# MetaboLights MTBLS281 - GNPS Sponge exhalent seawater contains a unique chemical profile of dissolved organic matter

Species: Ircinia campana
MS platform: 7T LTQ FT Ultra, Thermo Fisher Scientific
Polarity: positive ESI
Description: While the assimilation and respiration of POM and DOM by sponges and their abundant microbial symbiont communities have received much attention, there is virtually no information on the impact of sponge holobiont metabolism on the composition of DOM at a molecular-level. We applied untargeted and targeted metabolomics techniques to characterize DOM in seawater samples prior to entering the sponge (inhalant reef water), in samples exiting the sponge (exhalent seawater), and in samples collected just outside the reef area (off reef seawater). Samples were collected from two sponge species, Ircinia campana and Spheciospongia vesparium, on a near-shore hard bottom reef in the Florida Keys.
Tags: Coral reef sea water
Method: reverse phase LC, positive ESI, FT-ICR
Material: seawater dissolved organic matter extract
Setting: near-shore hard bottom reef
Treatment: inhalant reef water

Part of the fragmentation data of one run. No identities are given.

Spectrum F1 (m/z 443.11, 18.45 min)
n	M/Z	norm. int. %
1	159.1127	4.9
2	251.1373	4.3
3	297.1714	10.7
4	298.1422	7.3
5	315.0245	13.7
6	316.1289	8.3
7	341.1939	3.5
8	379.1151	7.8
9	397.1041	16.7
10	398.3008	4.9
11	399.3304	8.0
12	407.1304	16.9
13	424.1716	19.2
14	425.0388	100.0

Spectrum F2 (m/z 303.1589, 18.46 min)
n	M/Z	norm. int. %
1	201.0230	11.3
2	203.0751	17.9
3	225.1110	8.7
4	227.1382	17.6
5	243.1244	24.6
6	245.1030	54.6
7	247.0224	4.3
8	257.1108	11.1
9	259.1680	4.6
10	261.0551	100.0
11	267.0875	14.5
12	275.2167	9.2
13	284.1334	4.7
14	285.1373	76.9

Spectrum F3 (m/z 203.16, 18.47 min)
n	M/Z	norm. int. %
1	104.9812	8.9
2	119.1504	9.3
3	124.9939	19.9
4	143.0333	55.6
5	144.1698	10.5
6	147.1614	15.4
7	157.0572	25.5
8	159.0587	22.3
9	161.0549	56.1
10	162.1218	7.8
11	171.1260	17.7
12	174.9632	55.3
13	185.1025	100.0
14	186.0751	10.2

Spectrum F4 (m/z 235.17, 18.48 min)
n	M/Z	norm. int. %
1	134.9760	3.4
2	159.1132	3.5
3	161.1529	3.7
4	165.0372	4.5
5	174.9984	15.0
6	179.0926	29.5
7	189.0565	15.9
8	191.1915	3.8
9	193.1118	5.5
10	199.1995	4.8
11	207.1289	8.6
12	217.0040	100.0

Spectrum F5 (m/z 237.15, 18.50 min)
n	M/Z	norm. int. %
1	178.1055	3.1
2	179.0018	3.5
3	191.0797	12.4
4	195.0812	8.9
5	195.9064	3.9
6	209.2346	6.7
7	219.0961	100.0

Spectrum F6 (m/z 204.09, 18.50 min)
n	M/Z	norm. int. %
1	125.8731	73.3
2	138.0309	15.1
3	144.0081	5.7
4	158.1368	6.0
5	161.9543	10.2
6	168.0517	32.6
7	176.1260	4.3
8	185.9727	100.0
9	187.1214	5.4

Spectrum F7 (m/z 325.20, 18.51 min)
n	M/Z	norm. int. %
1	213.1324	3.7
2	265.2376	6.1
3	268.0497	26.4
4	269.1517	100.0
5	279.2402	6.6
6	281.2380	5.1
7	289.0520	9.5
8	293.0453	6.3
9	297.0561	4.7
10	307.1323	61.0
11	308.1857	4.7

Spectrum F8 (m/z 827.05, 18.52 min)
n	M/Z	norm. int. %
1	467.4820	14.4
2	657.2569	10.1
3	699.2227	17.0
4	723.3937	11.3
5	763.2661	8.7
6	773.0325	7.6
7	773.8032	7.9
8	780.4648	7.9
9	789.3090	9.6
10	791.2910	37.1
11	807.3017	15.7
12	808.4289	13.2
13	809.1288	100.0
14	809.6932	8.7

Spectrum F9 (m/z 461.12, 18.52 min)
n	M/Z	norm. int. %
1	315.3309	7.6
2	316.0625	4.2
3	333.1975	7.8
4	334.3054	4.3
5	363.1653	3.7
6	379.2723	4.1
7	397.1344	5.0
8	400.2230	3.6
9	407.1509	6.7
10	415.1085	13.5
11	416.0741	3.5
12	425.1602	23.1
13	442.2009	29.9
14	443.1234	100.0

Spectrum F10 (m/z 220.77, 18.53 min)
n	M/Z	norm. int. %
1	121.0330	10.7
2	160.9143	14.8
3	164.0865	14.8
4	165.1635	13.8
5	175.0399	28.0
6	176.9899	10.3
7	178.1725	21.8
8	179.1255	14.8
9	192.0642	24.7
10	193.1808	27.8
11	200.0142	12.5
12	202.0907	90.2
13	203.0095	100.0
14	204.0757	9.4

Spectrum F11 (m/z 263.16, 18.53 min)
n	M/Z	norm. int. %
1	152.9955	4.2
2	159.1476	4.0
3	189.0711	5.6
4	199.1734	3.9
5	201.0945	6.7
6	203.1441	9.6
7	205.2437	4.9
8	217.0582	20.8
9	219.1422	7.8
10	221.1155	11.4
11	227.1167	4.2
12	235.0658	12.5
13	245.0550	100.0
14	246.0368	5.4

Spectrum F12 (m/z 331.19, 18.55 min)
n	M/Z	norm. int. %
1	203.0256	10.0
2	229.1855	3.1
3	253.0710	4.7
4	267.0906	5.9
5	269.1952	5.3
6	271.1756	6.7
7	285.2252	22.0
8	287.2671	10.4
9	295.2321	10.1
10	303.2191	3.7
11	313.0536	100.0
12	314.1670	4.4

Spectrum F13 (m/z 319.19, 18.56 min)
n	M/Z	norm. int. %
1	175.0489	3.1
2	191.1234	3.8
3	245.1554	3.8
4	255.1309	8.1
5	259.1882	8.4
6	273.1367	18.2
7	275.0642	3.9
8	283.0142	13.7
9	291.1163	4.8
10	301.0707	100.0
11	302.1150	4.8

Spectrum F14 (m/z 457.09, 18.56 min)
n	M/Z	norm. int. %
1	247.0005	6.9
2	273.0313	4.9
3	283.1386	20.5
4	311.1453	39.6
5	329.1347	45.6
6	393.0753	8.9
7	397.2903	6.0
8	411.0622	25.3
9	412.2328	7.5
10	413.3272	11.4
11	421.0451	29.1
12	429.1078	9.2
13	438.2758	28.5
14	439.1568	100.0

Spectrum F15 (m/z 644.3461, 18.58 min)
n	M/Z	norm. int. %
1	257.0760	25.3
2	301.2462	47.8
3	333.1919	30.3
4	516.0720	11.9
5	517.1262	15.5
6	562.1119	44.8
7	566.3018	24.1
8	580.0938	19.4
9	584.0379	10.2
10	600.2587	14.3
11	608.3905	10.3
12	611.9928	21.1
13	626.2214	100.0
14	627.0478	23.9

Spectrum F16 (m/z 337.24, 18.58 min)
n	M/Z	norm. int. %
1	234.8431	3.5
2	263.1788	3.3
3	273.2919	3.8
4	277.1666	7.2
5	291.1889	10.9
6	301.1481	16.7
7	319.1237	100.0
8	320.0515	5.6

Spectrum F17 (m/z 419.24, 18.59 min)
n	M/Z	norm. int. %
1	291.1436	30.1
2	291.9078	5.8
3	312.9998	4.7
4	355.2009	5.4
5	357.1898	5.9
6	359.0401	4.8
7	373.1603	14.9
8	375.1036	10.5
9	383.1592	20.8
10	387.0429	6.3
11	391.1064	7.3
12	401.1475	100.0
13	402.0189	10.2
14	404.0990	7.8

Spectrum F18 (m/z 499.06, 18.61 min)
n	M/Z	norm. int. %
1	321.1418	8.5
2	353.2336	12.8
3	371.1895	19.8
4	435.1338	11.3
5	437.2996	5.3
6	439.1913	3.4
7	448.8448	5.6
8	453.0275	11.1
9	455.2669	10.1
10	462.3091	3.6
11	463.2480	19.7
12	467.0982	6.9
13	480.1769	13.3
14	481.0908	100.0

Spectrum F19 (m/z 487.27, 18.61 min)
n	M/Z	norm. int. %
1	301.2036	3.7
2	359.3187	5.8
3	360.2718	3.7
4	409.1346	4.7
5	423.2356	4.7
6	427.2325	6.8
7	433.1238	6.0
8	441.1674	12.5
9	442.2544	4.0
10	443.1655	9.5
11	451.1554	18.8
12	468.2234	5.4
13	469.1118	100.0
14	469.6809	4.2

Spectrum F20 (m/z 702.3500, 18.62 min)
n	M/Z	norm. int. %
1	638.3472	100.0
2	639.6871	4.0
3	666.5587	4.3
4	667.4749	3.0
5	684.2144	30.6
6	685.0519	6.2

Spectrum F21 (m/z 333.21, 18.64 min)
n	M/Z	norm. int. %
1	233.2381	4.9
2	251.1620	3.8
3	255.1193	3.1
4	269.0704	3.6
5	271.1190	4.6
6	273.1519	9.7
7	279.3107	4.0
8	287.0745	26.2
9	291.2025	4.9
10	297.1096	21.5
11	301.0385	4.0
12	305.1658	5.6
13	315.0698	100.0
14	316.1511	3.4

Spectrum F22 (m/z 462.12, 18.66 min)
n	M/Z	norm. int. %
1	298.1505	16.0
2	315.2106	10.4
3	316.1540	28.5
4	399.1616	9.5
5	415.2092	10.3
6	416.1237	10.1
7	417.2829	14.1
8	425.0916	20.4
9	426.1238	19.6
10	427.1124	7.5
11	442.2043	7.9
12	443.0880	100.0
13	444.0002	67.7
14	445.0351	19.0

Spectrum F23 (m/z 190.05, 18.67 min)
n	M/Z	norm. int. %
1	134.0630	8.5
2	144.9148	3.7
3	146.1477	3.1
4	147.0758	9.9
5	148.0215	9.0
6	148.9513	100.0
7	154.0479	5.3
8	160.9652	4.3
9	161.9751	23.2
10	171.9424	33.1
11	173.0955	4.2

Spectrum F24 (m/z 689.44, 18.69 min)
n	M/Z	norm. int. %
1	328.2306	11.4
2	421.1650	17.9
3	495.3064	7.3
4	581.2009	9.4
5	608.3338	9.9
6	643.1537	22.6
7	645.7351	16.8
8	653.0561	26.0
9	655.3715	14.6
10	661.5450	13.3
11	670.3732	9.6
12	671.0665	100.0
13	671.7197	8.5
14	672.3693	30.7

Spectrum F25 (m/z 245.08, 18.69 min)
n	M/Z	norm. int. %
1	171.1286	6.7
2	185.0578	18.4
3	187.1589	6.2
4	189.0231	7.6
5	199.1304	17.1
6	200.0314	7.0
7	200.8777	11.2
8	202.1730	6.0
9	203.1042	13.9
10	217.1456	35.9
11	226.1823	8.4
12	227.0923	100.0
13	228.1631	12.8
14	230.1587	6.8

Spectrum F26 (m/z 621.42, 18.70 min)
n	M/Z	norm. int. %
1	348.9650	9.1
2	367.0514	8.5
3	447.3312	9.3
4	475.2164	8.8
5	505.4769	11.8
6	558.1738	11.0
7	559.2355	17.3
8	563.3763	17.7
9	575.2059	9.8
10	577.2334	18.1
11	579.5212	10.2
12	585.2787	22.1
13	603.1112	100.0
14	603.9700	13.3

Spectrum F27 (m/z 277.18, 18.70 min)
n	M/Z	norm. int. %
1	160.9157	4.0
2	171.0125	14.5
3	215.1687	5.1
4	217.1247	6.9
5	219.1214	4.4
6	221.0034	8.3
7	221.7808	8.9
8	231.1865	19.2
9	235.1030	23.1
10	241.1600	10.9
11	249.0767	13.6
12	259.0905	100.0
13	260.1345	3.4
14	261.9895	4.9

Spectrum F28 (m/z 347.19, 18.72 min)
n	M/Z	norm. int. %
1	220.1084	3.5
2	263.1600	3.2
3	283.2315	8.5
4	285.2291	3.5
5	287.1089	3.8
6	301.1862	18.2
7	303.0424	4.9
8	311.1512	19.0
9	315.1571	8.0
10	328.3079	7.3
11	329.1406	100.0
12	330.0999	3.5
13	332.7483	3.5

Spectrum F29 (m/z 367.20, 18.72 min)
n	M/Z	norm. int. %
1	149.0043	4.6
2	307.2223	11.1
3	321.1297	15.9
4	322.1021	4.3
5	323.1209	6.6
6	324.1541	6.3
7	331.0486	13.3
8	337.0506	7.4
9	348.2945	9.7
10	349.1155	100.0
11	350.1949	4.3
12	351.3279	7.1
13	352.2142	89.0
14	353.2357	28.7

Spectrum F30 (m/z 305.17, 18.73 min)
n	M/Z	norm. int. %
1	175.0557	4.3
2	185.1119	3.9
3	227.0618	4.1
4	241.0983	10.1
5	243.1600	4.2
6	245.2099	7.6
7	247.1217	4.1
8	249.1900	5.5
9	259.1181	22.3
10	263.2065	4.9
11	269.1662	18.0
12	277.0392	5.5
13	287.0306	100.0
14	288.0914	5.6

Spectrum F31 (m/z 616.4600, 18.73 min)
n	M/Z	norm. int. %
1	367.0780	6.4
2	456.1118	6.0
3	489.0090	7.9
4	542.2299	5.2
5	553.0121	10.7
6	554.3206	5.6
7	555.3924	6.6
8	571.2021	13.7
9	573.2588	6.1
10	580.0107	10.7
11	580.6233	6.0
12	581.3559	11.1
13	598.1721	75.8
14	599.2447	100.0

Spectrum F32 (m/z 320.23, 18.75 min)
n	M/Z	norm. int. %
1	182.1074	4.5
2	184.0929	7.5
3	197.0337	5.1
4	198.0541	10.3
5	210.0869	5.2
6	224.1139	7.2
7	242.0900	11.5
8	256.1841	14.4
9	266.1790	11.3
10	274.1739	5.9
11	278.1843	5.0
12	284.1327	46.4
13	302.1904	100.0
14	303.0690	5.6

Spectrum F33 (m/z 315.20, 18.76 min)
n	M/Z	norm. int. %
1	209.1439	4.0
2	227.0588	6.1
3	233.2199	5.6
4	241.1476	10.3
5	251.1375	6.1
6	255.1278	6.9
7	259.1934	3.8
8	269.1514	22.4
9	271.2067	7.9
10	273.0807	5.6
11	279.1483	8.6
12	283.1233	10.4
13	287.1504	4.9
14	297.1196	100.0

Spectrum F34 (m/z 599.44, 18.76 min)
n	M/Z	norm. int. %
1	233.1711	7.7
2	291.2649	9.0
3	435.1049	7.5
4	454.4055	9.6
5	471.1679	19.3
6	519.5348	7.2
7	539.0223	10.1
8	554.3237	7.4
9	555.2113	13.9
10	562.7379	9.8
11	563.3638	47.7
12	580.9508	100.0
13	581.4661	27.5
14	582.2240	33.9

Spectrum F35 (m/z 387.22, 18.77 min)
n	M/Z	norm. int. %
1	131.0884	11.6
2	145.0424	13.8
3	157.0982	5.4
4	159.1509	11.5
5	185.1508	8.4
6	189.2113	6.5
7	213.2482	5.5
8	227.1782	7.9
9	273.1972	28.2
10	323.1495	5.3
11	327.1831	6.0
12	341.1879	14.0
13	351.0561	8.4
14	369.1213	100.0

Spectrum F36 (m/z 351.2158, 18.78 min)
n	M/Z	norm. int. %
1	249.2010	4.1
2	269.0070	4.9
3	273.0835	3.7
4	289.0458	9.1
5	291.2334	4.3
6	297.2492	4.4
7	305.0851	11.4
8	305.9229	3.7
9	307.1099	5.2
10	309.2164	4.3
11	315.1417	17.6
12	332.0830	4.4
13	333.0929	100.0
14	334.1340	9.8

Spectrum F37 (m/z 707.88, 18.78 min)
n	M/Z	norm. int. %
1	478.3296	19.4
2	489.3701	23.7
3	526.3105	20.4
4	546.1471	17.9
5	579.3473	20.6
6	626.4309	16.3
7	634.6339	16.9
8	646.1511	22.4
9	666.9031	24.7
10	671.0672	53.0
11	675.2448	20.8
12	680.1973	18.6
13	689.2250	69.0
14	690.1709	100.0

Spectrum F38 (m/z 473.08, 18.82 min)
n	M/Z	norm. int. %
1	327.1057	9.1
2	345.1727	8.8
3	346.2665	5.8
4	373.1961	3.6
5	409.3379	10.2
6	411.1676	4.2
7	427.1617	16.2
8	428.2137	3.8
9	429.2840	6.9
10	436.1825	8.4
11	437.1145	23.9
12	454.0951	24.5
13	455.1644	100.0
14	455.9843	6.5

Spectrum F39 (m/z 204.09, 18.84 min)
n	M/Z	norm. int. %
1	125.9235	52.6
2	137.9350	8.0
3	144.1331	7.1
4	160.1461	3.4
5	162.1273	5.7
6	167.8815	47.9
7	172.0735	3.7
8	176.1269	4.7
9	186.0065	100.0
10	187.1324	4.4

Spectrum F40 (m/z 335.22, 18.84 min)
n	M/Z	norm. int. %
1	206.9751	3.3
2	271.1455	6.0
3	273.2105	3.2
4	275.2020	15.6
5	281.2973	5.2
6	289.1856	16.2
7	291.2276	3.0
8	293.2820	3.3
9	299.2243	23.5
10	303.2047	3.5
11	307.2209	4.4
12	317.0732	100.0
13	318.1574	3.7

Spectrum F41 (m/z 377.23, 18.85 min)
n	M/Z	norm. int. %
1	231.0822	12.9
2	232.0708	9.6
3	275.1974	3.9
4	299.1256	6.2
5	313.2575	6.0
6	317.2281	5.9
7	330.7859	3.9
8	331.3015	12.9
9	333.3744	4.7
10	334.8861	5.2
11	341.1176	23.8
12	358.3136	13.7
13	359.1171	100.0
14	360.0377	6.1

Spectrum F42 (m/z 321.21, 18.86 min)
n	M/Z	norm. int. %
1	197.0783	4.9
2	243.2262	4.1
3	257.0667	6.5
4	259.2101	4.8
5	261.0536	5.2
6	267.2925	4.8
7	275.0515	20.3
8	275.9811	3.7
9	276.9333	5.7
10	279.0449	3.7
11	285.1831	26.4
12	288.9706	3.8
13	293.1463	4.8
14	303.1051	100.0

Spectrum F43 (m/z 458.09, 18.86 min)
n	M/Z	norm. int. %
1	283.1414	20.3
2	284.2122	15.1
3	311.1690	30.0
4	312.2049	19.7
5	329.1364	76.2
6	329.9987	56.6
7	411.0930	14.0
8	412.0862	15.1
9	413.2431	12.6
10	421.1350	11.8
11	422.0625	14.8
12	439.0793	100.0
13	440.0468	60.0
14	440.9818	15.4

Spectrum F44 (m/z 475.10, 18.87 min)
n	M/Z	norm. int. %
1	329.1853	9.4
2	347.1429	9.4
3	348.0315	6.4
4	411.9988	9.4
5	413.2185	8.4
6	415.1948	8.3
7	421.1620	5.5
8	429.2431	21.8
9	430.2346	8.9
10	431.2043	6.0
11	438.1024	5.6
12	439.1632	14.7
13	456.1516	43.1
14	457.1050	100.0

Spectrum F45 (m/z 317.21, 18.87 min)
n	M/Z	norm. int. %
1	225.1347	4.3
2	229.2093	3.4
3	233.1052	3.4
4	253.2576	6.1
5	257.1913	9.4
6	271.1376	23.4
7	273.1186	6.8
8	281.0697	11.6
9	285.0565	5.8
10	289.3196	4.8
11	299.1137	100.0

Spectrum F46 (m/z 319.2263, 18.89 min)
n	M/Z	norm. int. %
1	134.9988	5.7
2	157.0796	4.3
3	181.0048	6.3
4	183.0575	9.8
5	189.1061	4.8
6	197.0216	18.1
7	209.0771	5.7
8	223.1490	11.4
9	225.1471	5.3
10	241.0769	9.4
11	255.1830	11.6
12	265.1886	11.6
13	283.2347	46.5
14	301.1823	100.0

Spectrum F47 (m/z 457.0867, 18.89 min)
n	M/Z	norm. int. %
1	190.9684	7.1
2	209.1495	13.7
3	261.0959	7.1
4	265.3018	8.5
5	283.1291	34.1
6	293.2292	9.3
7	301.1167	10.6
8	311.1776	45.5
9	329.1267	89.0
10	411.1139	24.3
11	413.3264	10.9
12	421.0573	14.1
13	438.1563	15.6
14	439.0377	100.0

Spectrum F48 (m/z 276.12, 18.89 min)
n	M/Z	norm. int. %
1	185.9502	6.1
2	216.2197	9.1
3	217.1379	8.4
4	220.0330	6.2
5	230.1342	12.1
6	231.1875	9.9
7	232.1380	11.5
8	234.2013	7.0
9	240.0166	5.5
10	244.1026	13.5
11	248.1798	21.0
12	257.1051	15.9
13	258.1121	100.0
14	259.0502	5.3

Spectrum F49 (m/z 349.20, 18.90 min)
n	M/Z	norm. int. %
1	204.0314	3.8
2	275.1347	4.5
3	285.1595	4.5
4	287.1751	3.1
5	289.0918	9.2
6	291.0403	3.5
7	303.1242	12.5
8	305.0854	4.3
9	313.0791	12.6
10	321.1158	5.5
11	331.0600	100.0
12	349.1961	4.2

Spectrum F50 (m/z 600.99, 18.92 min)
n	M/Z	norm. int. %
1	437.2884	10.9
2	454.9429	41.1
3	473.2886	14.7
4	497.2773	7.9
5	513.3409	7.6
6	537.5685	8.2
7	554.3187	7.7
8	555.3959	9.8
9	564.2938	10.9
10	565.0758	31.0
11	581.6595	7.7
12	582.3052	65.0
13	583.0663	100.0
14	584.1658	6.4

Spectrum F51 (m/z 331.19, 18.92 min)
n	M/Z	norm. int. %
1	233.1462	3.9
2	239.1560	4.4
3	253.0075	3.7
4	257.2433	3.8
5	267.1808	4.7
6	271.1105	6.6
7	273.0549	5.0
8	285.1830	10.7
9	287.0777	6.9
10	295.1581	17.8
11	303.2073	9.0
12	312.2566	4.4
13	313.1197	100.0
14	314.2810	4.9

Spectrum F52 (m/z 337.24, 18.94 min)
n	M/Z	norm. int. %
1	215.0519	5.9
2	221.1980	11.3
3	237.2389	3.9
4	263.1600	24.4
5	273.1323	5.0
6	277.1248	5.2
7	279.0917	4.9
8	283.1992	5.8
9	291.1711	15.6
10	293.2335	6.1
11	301.1462	37.1
12	309.2117	5.7
13	319.0481	100.0
14	320.1161	6.4

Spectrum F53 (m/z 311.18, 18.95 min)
n	M/Z	norm. int. %
1	227.0462	3.1
2	237.1081	15.0
3	251.2413	6.1
4	253.1009	3.7
5	255.0847	15.6
6	265.1247	19.9
7	266.9585	4.4
8	269.2385	6.5
9	275.0353	15.7
10	283.0298	10.0
11	293.0834	100.0
12	294.1792	4.2

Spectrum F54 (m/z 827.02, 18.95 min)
n	M/Z	norm. int. %
1	460.4716	20.2
2	533.0207	17.7
3	637.1316	40.0
4	666.2390	21.3
5	700.0945	34.4
6	709.5659	20.4
7	737.0524	24.7
8	746.3366	25.8
9	752.8268	24.0
10	753.5045	37.5
11	766.1608	24.5
12	772.4787	24.2
13	808.1036	66.9
14	809.2357	100.0

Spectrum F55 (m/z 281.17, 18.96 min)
n	M/Z	norm. int. %
1	207.0196	3.9
2	219.0761	6.6
3	221.1069	8.6
4	223.1134	3.6
5	225.0685	4.7
6	235.0447	20.9
7	237.0152	3.5
8	239.7417	4.6
9	245.1289	12.9
10	249.1532	5.4
11	251.2616	3.1
12	253.0786	7.3
13	263.1044	100.0
14	264.1738	4.7

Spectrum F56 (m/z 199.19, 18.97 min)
n	M/Z	norm. int. %
1	83.0143	33.5
2	83.9607	17.5
3	93.0943	16.9
4	95.0531	20.1
5	95.9529	14.5
6	97.0438	19.7
7	98.0240	15.9
8	101.0024	14.2
9	107.9608	18.3
10	157.1239	40.3
11	163.0022	16.8
12	170.9608	36.6
13	180.9783	100.0
14	184.0851	15.9

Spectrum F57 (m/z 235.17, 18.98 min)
n	M/Z	norm. int. %
1	135.0290	3.6
2	146.9411	3.5
3	165.1353	5.5
4	175.1734	9.0
5	177.1937	5.1
6	179.1243	41.2
7	189.1261	14.2
8	190.1169	3.3
9	191.1412	10.5
10	193.1528	20.0
11	206.9919	12.7
12	216.9980	100.0
13	218.0078	5.9
14	219.9051	3.3

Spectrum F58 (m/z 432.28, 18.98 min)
n	M/Z	norm. int. %
1	305.1970	7.0
2	307.8473	7.2
3	369.2165	9.2
4	373.2214	7.3
5	386.2371	16.6
6	387.1933	70.9
7	389.9713	13.5
8	391.2069	11.4
9	396.2608	16.6
10	397.1098	8.7
11	400.1111	7.1
12	413.2099	9.2
13	414.1503	100.0
14	415.1942	29.1

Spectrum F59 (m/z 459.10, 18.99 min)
n	M/Z	norm. int. %
1	283.2347	3.6
2	313.1734	4.4
3	331.2100	7.6
4	395.2683	5.2
5	396.9789	20.2
6	398.0671	7.6
7	399.1452	3.2
8	413.1754	8.9
9	414.3163	3.9
10	415.1589	4.3
11	423.1937	6.2
12	440.1661	17.4
13	441.0262	100.0
14	442.0572	16.1

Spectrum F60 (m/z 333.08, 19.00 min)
n	M/Z	norm. int. %
1	255.2577	3.9
2	257.1566	4.0
3	259.1634	5.7
4	269.1465	6.5
5	271.1426	5.6
6	273.1136	4.2
7	287.0889	29.4
8	287.9371	4.7
9	289.0891	4.4
10	291.2089	4.3
11	297.2084	23.0
12	305.1535	7.1
13	314.2475	15.2
14	315.1579	100.0

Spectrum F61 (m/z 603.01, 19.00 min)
n	M/Z	norm. int. %
1	338.0695	3.7
2	475.0419	4.9
3	497.2809	3.8
4	522.0210	4.6
5	538.8937	7.4
6	540.3560	3.5
7	541.3205	7.2
8	557.0944	8.5
9	558.6729	5.5
10	559.1791	3.7
11	566.2963	12.6
12	566.9946	11.7
13	584.1247	45.5
14	585.1188	100.0

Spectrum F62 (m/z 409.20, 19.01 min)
n	M/Z	norm. int. %
1	282.1149	4.6
2	345.1818	100.0
3	346.0828	4.8
4	349.0896	6.2
5	351.1990	3.6
6	363.1861	9.4
7	364.0453	7.0
8	365.1251	3.5
9	367.1395	4.6
10	373.1972	12.4
11	377.2187	7.2
12	381.2778	6.2
13	391.1343	69.5
14	392.0379	5.8

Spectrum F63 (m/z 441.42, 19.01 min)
n	M/Z	norm. int. %
1	227.2213	3.4
2	310.0081	3.6
3	313.1185	8.6
4	314.2043	10.7
5	377.2197	10.1
6	383.2773	4.1
7	395.1024	15.5
8	397.1116	21.6
9	399.1637	3.5
10	405.1349	16.4
11	411.1069	4.1
12	413.9117	4.0
13	423.0715	100.0
14	423.8581	21.1

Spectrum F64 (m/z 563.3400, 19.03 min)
n	M/Z	norm. int. %
1	394.2945	8.4
2	419.3108	70.7
3	420.0955	12.4
4	435.0949	8.4
5	481.0560	11.1
6	499.0475	23.9
7	500.1423	14.4
8	503.1001	14.8
9	505.2441	16.2
10	509.1288	15.2
11	517.3817	14.0
12	527.1132	31.8
13	545.1411	100.0
14	546.0982	21.0

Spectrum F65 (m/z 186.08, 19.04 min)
n	M/Z	norm. int. %
1	59.9971	4.6
2	116.1193	4.2
3	123.9736	5.1
4	126.0503	26.7
5	126.9642	10.7
6	130.1394	6.5
7	138.1266	5.7
8	140.0884	11.5
9	141.8447	3.9
10	144.0528	25.6
11	168.0429	100.0
12	171.1479	3.2

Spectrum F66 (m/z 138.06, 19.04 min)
n	M/Z	norm. int. %
1	94.9735	4.5
2	95.9219	100.0
3	96.9427	35.6
4	109.9720	26.9
5	119.9522	26.9
6	121.0415	4.6

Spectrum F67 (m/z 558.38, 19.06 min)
n	M/Z	norm. int. %
1	171.0963	36.6
2	413.3248	3.5
3	430.1906	3.2
4	430.9189	13.3
5	494.9393	3.6
6	495.5767	3.9
7	496.5175	5.7
8	513.4102	6.3
9	514.4173	3.2
10	515.2353	6.0
11	522.0756	4.8
12	523.1181	3.9
13	540.1389	31.9
14	541.1508	100.0

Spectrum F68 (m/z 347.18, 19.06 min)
n	M/Z	norm. int. %
1	271.0381	3.2
2	283.1157	7.7
3	285.1796	3.1
4	287.0703	4.8
5	301.1151	22.0
6	303.1566	3.5
7	305.0696	3.7
8	311.1343	17.4
9	315.2604	5.8
10	319.1064	5.6
11	328.3954	4.7
12	329.1020	100.0
13	330.1145	5.9

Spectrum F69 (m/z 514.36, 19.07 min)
n	M/Z	norm. int. %
1	171.0396	14.5
2	383.2397	5.8
3	386.0022	6.2
4	387.2270	15.6
5	423.7931	6.3
6	451.1065	9.3
7	452.1321	7.1
8	453.3220	6.7
9	469.1596	16.4
10	470.2456	14.8
11	477.9255	15.9
12	479.1283	7.3
13	496.0699	77.1
14	497.1482	100.0

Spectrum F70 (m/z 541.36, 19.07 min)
n	M/Z	norm. int. %
1	171.1047	62.6
2	315.0017	7.6
3	413.2471	16.9
4	414.2554	9.6
5	453.2717	8.1
6	454.8971	8.0
7	460.8671	8.1
8	496.1446	13.2
9	497.4877	12.3
10	498.0925	10.1
11	504.8449	12.6
12	505.3881	10.5
13	523.0923	100.0
14	524.0808	18.6

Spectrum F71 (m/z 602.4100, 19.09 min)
n	M/Z	norm. int. %
1	171.2045	24.9
2	215.1568	4.7
3	303.1777	8.4
4	455.9551	4.6
5	475.4026	6.4
6	540.3251	5.8
7	556.0745	6.2
8	557.2875	4.5
9	559.1584	4.4
10	566.0903	5.6
11	567.1098	10.4
12	570.1445	4.3
13	584.2208	24.8
14	585.2614	100.0

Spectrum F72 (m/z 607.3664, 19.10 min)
n	M/Z	norm. int. %
1	395.2277	3.8
2	419.2027	4.5
3	425.0139	3.9
4	463.3135	100.0
5	464.0547	6.5
6	464.5589	3.5
7	479.1857	8.5
8	544.0499	4.0
9	561.2585	5.2
10	563.0021	4.8
11	563.5257	3.0
12	571.1777	18.1
13	589.0377	45.7
14	590.1014	3.9

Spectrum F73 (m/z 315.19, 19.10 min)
n	M/Z	norm. int. %
1	185.0503	9.9
2	227.1033	5.0
3	231.1304	8.4
4	241.0776	37.6
5	245.1726	5.8
6	251.1212	6.8
7	255.0195	8.7
8	259.0160	7.6
9	269.1122	27.4
10	271.2759	5.5
11	279.2958	8.9
12	287.0884	11.6
13	297.1202	100.0
14	298.2404	5.8

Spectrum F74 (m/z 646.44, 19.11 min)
n	M/Z	norm. int. %
1	208.1494	4.6
2	458.0317	4.3
3	459.3539	9.3
4	559.1519	5.2
5	565.0969	10.2
6	583.3452	7.3
7	585.1945	13.1
8	592.8215	4.8
9	603.4650	7.7
10	610.2090	7.1
11	610.9742	9.8
12	628.0027	15.2
13	628.5432	11.9
14	629.1082	100.0

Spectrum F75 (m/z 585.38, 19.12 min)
n	M/Z	norm. int. %
1	171.0993	13.5
2	303.1379	4.8
3	371.1648	6.8
4	414.9688	6.6
5	438.9868	6.6
6	457.1120	16.6
7	522.0193	11.3
8	527.2990	9.2
9	539.2036	11.1
10	541.3982	6.9
11	549.2135	18.7
12	566.5612	9.5
13	567.2278	100.0
14	567.9985	11.4

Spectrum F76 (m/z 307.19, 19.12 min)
n	M/Z	norm. int. %
1	148.9720	4.0
2	231.0211	7.1
3	243.1523	9.6
4	244.9750	3.8
5	247.1167	12.7
6	249.1355	5.0
7	261.1288	19.7
8	263.1916	9.0
9	271.1306	19.2
10	274.9492	4.0
11	279.2278	7.1
12	288.2553	6.3
13	289.0597	100.0
14	290.0314	7.3

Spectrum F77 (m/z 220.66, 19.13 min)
n	M/Z	norm. int. %
1	148.9658	8.9
2	151.0955	9.3
3	161.0982	16.5
4	174.0661	15.6
5	175.1432	20.0
6	176.0744	11.9
7	177.0298	16.2
8	178.0414	25.7
9	179.1244	22.2
10	192.0175	27.7
11	193.1928	31.1
12	202.0635	100.0
13	203.0671	97.4
14	204.1435	21.0

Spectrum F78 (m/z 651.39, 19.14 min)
n	M/Z	norm. int. %
1	407.2766	8.5
2	455.0055	6.7
3	463.3260	6.7
4	507.3311	100.0
5	558.3765	6.9
6	563.6332	18.3
7	579.3757	14.8
8	589.5336	7.7
9	592.0433	7.0
10	607.3361	14.9
11	615.2828	33.9
12	621.5955	9.9
13	633.0309	73.6
14	634.1758	11.8

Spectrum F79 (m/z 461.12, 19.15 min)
n	M/Z	norm. int. %
1	293.0997	14.4
2	297.1985	15.3
3	315.2143	7.2
4	333.1259	5.8
5	334.0551	7.0
6	397.1384	10.0
7	415.0328	18.8
8	417.2472	6.8
9	424.1946	7.0
10	425.1257	24.8
11	433.2971	6.9
12	442.1264	35.2
13	443.0774	100.0
14	444.0576	5.4

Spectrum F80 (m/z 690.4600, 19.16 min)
n	M/Z	norm. int. %
1	522.6887	5.0
2	562.1600	8.2
3	564.9767	9.1
4	566.7661	5.1
5	577.0405	5.3
6	610.4477	9.4
7	627.9142	5.9
8	636.3170	10.2
9	645.1132	6.1
10	647.3173	5.4
11	654.2092	5.3
12	654.9567	9.9
13	672.1251	31.2
14	673.1312	100.0

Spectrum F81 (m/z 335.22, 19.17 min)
n	M/Z	norm. int. %
1	223.1248	3.1
2	261.0922	4.8
3	263.0890	3.7
4	271.1360	4.4
5	275.0625	5.4
6	289.1703	13.6
7	290.0347	4.7
8	291.0981	3.0
9	293.0915	3.5
10	299.1145	16.4
11	302.9859	4.6
12	307.0919	4.2
13	317.1065	100.0

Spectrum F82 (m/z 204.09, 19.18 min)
n	M/Z	norm. int. %
1	83.9421	3.3
2	125.9105	60.7
3	137.9858	10.8
4	143.9837	6.9
5	158.1189	5.6
6	162.0233	5.5
7	162.9087	3.7
8	167.9382	40.7
9	175.9936	7.6
10	185.9931	100.0
11	187.1136	5.0

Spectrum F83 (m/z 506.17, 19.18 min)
n	M/Z	norm. int. %
1	337.1368	22.2
2	419.2745	5.8
3	425.2074	14.4
4	427.1499	8.3
5	442.7373	100.0
6	443.4497	13.6
7	460.1249	27.1
8	460.9677	59.3
9	469.1450	5.7
10	470.0957	14.1
11	471.0061	26.9
12	487.1454	16.5
13	488.0648	48.2
14	489.1237	30.8

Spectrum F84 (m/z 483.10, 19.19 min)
n	M/Z	norm. int. %
1	283.1761	4.3
2	355.1530	100.0
3	390.9834	5.1
4	419.1685	10.1
5	421.2937	8.5
6	422.3994	5.9
7	437.1349	18.6
8	438.2085	4.9
9	439.2069	7.4
10	446.5467	4.7
11	447.2143	20.3
12	464.0584	33.1
13	465.0883	70.3
14	465.7013	4.3

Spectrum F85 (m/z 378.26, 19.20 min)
n	M/Z	norm. int. %
1	181.0287	44.5
2	231.2028	31.0
3	269.3072	12.7
4	287.2765	10.6
5	293.1178	8.1
6	315.1661	44.8
7	319.3134	7.3
8	333.0642	76.7
9	334.1202	15.6
10	341.2199	7.8
11	342.0497	13.7
12	359.0931	35.1
13	360.1027	100.0
14	361.0946	65.3

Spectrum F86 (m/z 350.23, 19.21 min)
n	M/Z	norm. int. %
1	109.1047	7.3
2	181.1730	4.8
3	204.0979	4.7
4	224.9830	5.2
5	234.1912	5.3
6	266.1887	4.3
7	289.2707	6.7
8	304.2166	15.6
9	305.1092	16.8
10	314.0286	8.9
11	315.1357	29.1
12	322.1963	10.6
13	332.1466	100.0
14	333.0369	58.2

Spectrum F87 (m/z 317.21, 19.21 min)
n	M/Z	norm. int. %
1	189.0829	21.0
2	191.0629	3.8
3	211.1357	3.5
4	241.1139	3.3
5	243.1000	4.6
6	253.1812	5.2
7	254.9675	4.3
8	257.1851	9.8
9	271.1272	22.4
10	273.2458	3.2
11	275.1600	5.6
12	281.1831	14.5
13	289.0693	5.8
14	299.0730	100.0

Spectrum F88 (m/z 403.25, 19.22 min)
n	M/Z	norm. int. %
1	275.2427	6.3
2	276.2748	9.5
3	325.1377	4.5
4	339.1650	5.8
5	341.2357	4.0
6	343.1956	6.2
7	345.1476	8.8
8	357.1058	12.5
9	359.0044	6.7
10	367.2521	13.2
11	371.0999	9.5
12	375.2933	4.5
13	385.1005	100.0
14	386.3572	3.8

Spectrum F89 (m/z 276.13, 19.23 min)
n	M/Z	norm. int. %
1	164.1934	14.4
2	174.0393	9.0
3	190.0293	8.1
4	217.2178	8.3
5	220.2432	9.1
6	230.0359	24.5
7	232.2195	15.8
8	234.2110	16.0
9	240.1918	12.2
10	248.1319	27.8
11	257.2207	9.3
12	258.0341	100.0
13	259.0625	9.4
14	261.0917	8.6

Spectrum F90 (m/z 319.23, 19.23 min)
n	M/Z	norm. int. %
1	197.1838	4.0
2	209.2214	3.3
3	217.1782	5.1
4	231.0452	5.6
5	241.0159	5.0
6	255.3096	6.0
7	259.1498	6.6
8	261.1566	3.7
9	265.3219	3.3
10	273.0811	15.9
11	283.0497	25.1
12	291.1937	6.7
13	301.0842	100.0
14	302.0150	6.8

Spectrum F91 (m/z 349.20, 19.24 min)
n	M/Z	norm. int. %
1	259.1620	3.7
2	261.2674	3.6
3	274.9799	3.9
4	285.1907	6.8
5	289.2176	8.0
6	291.1670	3.3
7	293.2719	3.5
8	303.1422	13.2
9	305.2231	3.4
10	313.0351	20.9
11	314.1906	3.4
12	321.0070	5.9
13	330.9962	100.0
14	332.0963	6.8
